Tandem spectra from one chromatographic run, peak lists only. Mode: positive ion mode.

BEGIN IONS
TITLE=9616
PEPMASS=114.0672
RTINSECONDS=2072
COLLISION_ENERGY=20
114.0669 100
70.0658 52
END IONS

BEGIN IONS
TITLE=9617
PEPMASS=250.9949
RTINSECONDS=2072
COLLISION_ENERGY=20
223.9771 100
241.9883 92
196.9672 68
END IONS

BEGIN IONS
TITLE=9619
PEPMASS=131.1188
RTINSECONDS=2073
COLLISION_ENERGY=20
86.0973 100
END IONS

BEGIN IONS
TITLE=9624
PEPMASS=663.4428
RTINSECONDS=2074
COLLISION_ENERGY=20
663.4584 100
END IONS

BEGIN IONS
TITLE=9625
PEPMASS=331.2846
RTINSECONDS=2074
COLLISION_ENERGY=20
91.0552 100
149.0238 46
END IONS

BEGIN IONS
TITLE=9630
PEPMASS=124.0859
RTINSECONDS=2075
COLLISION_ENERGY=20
122.0977 100
END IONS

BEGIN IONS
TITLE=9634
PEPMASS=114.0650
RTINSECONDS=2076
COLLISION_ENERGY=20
70.0657 100
114.0668 95
END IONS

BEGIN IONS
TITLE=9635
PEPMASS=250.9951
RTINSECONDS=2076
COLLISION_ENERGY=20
223.9753 100
241.9882 93
196.9670 53
END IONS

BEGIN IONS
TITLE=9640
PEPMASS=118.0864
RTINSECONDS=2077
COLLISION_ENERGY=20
72.0816 100
70.0663 19
END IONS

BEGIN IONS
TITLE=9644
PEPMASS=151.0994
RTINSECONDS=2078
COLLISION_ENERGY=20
95.0611 100
END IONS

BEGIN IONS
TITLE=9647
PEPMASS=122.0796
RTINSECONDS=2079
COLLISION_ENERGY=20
122.0967 100
END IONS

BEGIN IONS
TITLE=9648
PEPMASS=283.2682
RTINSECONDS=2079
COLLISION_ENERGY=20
73.0288 100
END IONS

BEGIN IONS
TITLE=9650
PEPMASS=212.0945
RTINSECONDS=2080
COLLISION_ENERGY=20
212.0953 100
89.0603 73
END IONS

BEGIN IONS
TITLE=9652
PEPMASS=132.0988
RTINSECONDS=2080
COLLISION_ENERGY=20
86.0974 100
89.0713 33
END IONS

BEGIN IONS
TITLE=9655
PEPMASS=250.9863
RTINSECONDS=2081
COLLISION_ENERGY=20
241.9878 100
223.9769 71
196.9670 51
250.9882 38
END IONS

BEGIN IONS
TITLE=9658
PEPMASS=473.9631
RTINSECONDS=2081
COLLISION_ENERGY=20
473.9597 100
464.9574 93
END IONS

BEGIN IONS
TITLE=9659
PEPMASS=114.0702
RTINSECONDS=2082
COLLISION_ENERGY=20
114.0673 100
70.0654 66
END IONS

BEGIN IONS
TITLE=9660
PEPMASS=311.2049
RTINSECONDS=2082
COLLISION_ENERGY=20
91.0549 100
311.2026 41
149.0240 36
END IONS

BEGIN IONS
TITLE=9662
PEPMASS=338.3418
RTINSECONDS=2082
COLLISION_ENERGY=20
338.3413 100
90.0548 50
69.0710 49
END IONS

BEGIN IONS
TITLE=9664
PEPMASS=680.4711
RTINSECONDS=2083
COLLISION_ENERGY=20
663.4545 100
664.4584 43
607.3982 14
665.4601 13
608.3997 8
END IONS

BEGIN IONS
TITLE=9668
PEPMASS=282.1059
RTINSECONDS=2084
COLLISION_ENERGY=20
73.0294 100
END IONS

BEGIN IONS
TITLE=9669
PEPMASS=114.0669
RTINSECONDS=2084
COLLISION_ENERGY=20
114.0663 100
70.0655 33
END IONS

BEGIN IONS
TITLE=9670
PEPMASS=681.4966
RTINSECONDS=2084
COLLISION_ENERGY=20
663.4565 100
664.4602 64
607.3954 28
665.4615 12
608.3939 9
END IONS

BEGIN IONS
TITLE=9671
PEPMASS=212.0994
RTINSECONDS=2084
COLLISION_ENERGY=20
212.0952 100
END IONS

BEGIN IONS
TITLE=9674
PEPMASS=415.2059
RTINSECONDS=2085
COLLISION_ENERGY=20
119.0867 100
135.0814 20
END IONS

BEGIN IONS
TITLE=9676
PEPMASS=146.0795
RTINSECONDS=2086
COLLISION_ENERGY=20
121.9665 100
END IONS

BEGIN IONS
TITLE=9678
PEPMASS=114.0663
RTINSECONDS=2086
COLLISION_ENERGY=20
70.0654 100
114.0671 98
END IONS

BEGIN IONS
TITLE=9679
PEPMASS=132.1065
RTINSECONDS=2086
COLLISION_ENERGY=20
86.0974 100
END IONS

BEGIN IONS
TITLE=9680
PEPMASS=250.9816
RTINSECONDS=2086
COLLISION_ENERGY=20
241.9894 100
223.9771 92
196.9666 64
END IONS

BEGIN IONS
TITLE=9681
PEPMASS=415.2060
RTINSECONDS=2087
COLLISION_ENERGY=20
119.0863 100
135.0817 25
END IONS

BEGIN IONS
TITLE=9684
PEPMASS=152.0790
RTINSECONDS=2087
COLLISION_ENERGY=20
95.0600 100
END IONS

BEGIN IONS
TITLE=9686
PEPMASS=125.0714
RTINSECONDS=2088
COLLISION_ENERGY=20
125.0710 100
84.0450 53
END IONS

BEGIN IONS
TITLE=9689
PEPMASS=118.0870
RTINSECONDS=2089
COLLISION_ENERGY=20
72.0814 100
END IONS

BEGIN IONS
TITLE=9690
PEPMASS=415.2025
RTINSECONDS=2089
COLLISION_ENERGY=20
119.0868 100
END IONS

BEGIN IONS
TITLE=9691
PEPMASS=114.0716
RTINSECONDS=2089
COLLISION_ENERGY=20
70.0653 100
END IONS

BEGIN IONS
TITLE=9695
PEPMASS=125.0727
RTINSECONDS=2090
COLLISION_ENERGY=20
125.0706 100
END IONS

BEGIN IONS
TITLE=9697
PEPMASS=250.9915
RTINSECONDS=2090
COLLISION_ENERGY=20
223.9773 100
241.9870 97
196.9655 63
250.9888 49
END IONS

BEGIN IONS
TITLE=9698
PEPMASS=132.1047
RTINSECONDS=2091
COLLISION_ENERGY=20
86.0972 100
END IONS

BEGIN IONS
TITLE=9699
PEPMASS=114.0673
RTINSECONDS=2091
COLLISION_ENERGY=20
114.0661 100
70.0658 57
END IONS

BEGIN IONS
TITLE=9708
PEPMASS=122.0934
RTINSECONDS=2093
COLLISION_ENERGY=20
122.0971 100
END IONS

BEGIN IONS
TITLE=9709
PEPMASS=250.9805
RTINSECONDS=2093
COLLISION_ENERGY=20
241.9875 100
223.9763 99
196.9666 43
END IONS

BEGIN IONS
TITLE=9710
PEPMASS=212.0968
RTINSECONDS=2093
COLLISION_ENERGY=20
212.0946 100
END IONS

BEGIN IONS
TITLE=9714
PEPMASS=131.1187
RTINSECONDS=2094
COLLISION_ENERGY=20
86.0972 100
131.1185 16
END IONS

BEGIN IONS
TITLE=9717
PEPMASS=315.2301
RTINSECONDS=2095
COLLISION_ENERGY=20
91.0544 100
149.0233 38
END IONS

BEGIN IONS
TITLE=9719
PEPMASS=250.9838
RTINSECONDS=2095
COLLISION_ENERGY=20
223.9770 100
241.9868 82
196.9647 49
END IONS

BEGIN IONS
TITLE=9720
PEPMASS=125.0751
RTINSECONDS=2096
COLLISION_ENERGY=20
84.0455 100
125.0727 95
END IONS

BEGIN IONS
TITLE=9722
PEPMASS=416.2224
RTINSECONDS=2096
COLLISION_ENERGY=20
119.0862 100
120.0895 20
END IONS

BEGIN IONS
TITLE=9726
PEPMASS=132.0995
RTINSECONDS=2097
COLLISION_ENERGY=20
86.0972 100
89.0707 31
END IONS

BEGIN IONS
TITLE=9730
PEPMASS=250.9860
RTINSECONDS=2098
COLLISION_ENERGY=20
223.9769 100
241.9886 78
196.9665 66
250.9868 57
END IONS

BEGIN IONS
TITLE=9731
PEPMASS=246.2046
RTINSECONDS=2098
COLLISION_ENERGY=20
246.2093 100
END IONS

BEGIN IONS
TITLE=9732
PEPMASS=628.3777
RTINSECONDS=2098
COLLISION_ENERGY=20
628.3790 100
END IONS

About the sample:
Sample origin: Homo sapiens
Instrument: Bruker Impact II QqTOF
Study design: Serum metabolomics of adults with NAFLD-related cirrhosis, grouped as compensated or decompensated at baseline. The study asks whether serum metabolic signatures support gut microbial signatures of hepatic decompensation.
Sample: method: HILIC; SeQuant ZIC-pHILIC Column; Bruker Impact II QqTOF; clinical group: compensated NAFLD-related cirrhosis; material: serum; chromatography: HILIC; SeQuant ZIC-pHILIC Column
Title: Cirrhosis-related metabolomics study
Repository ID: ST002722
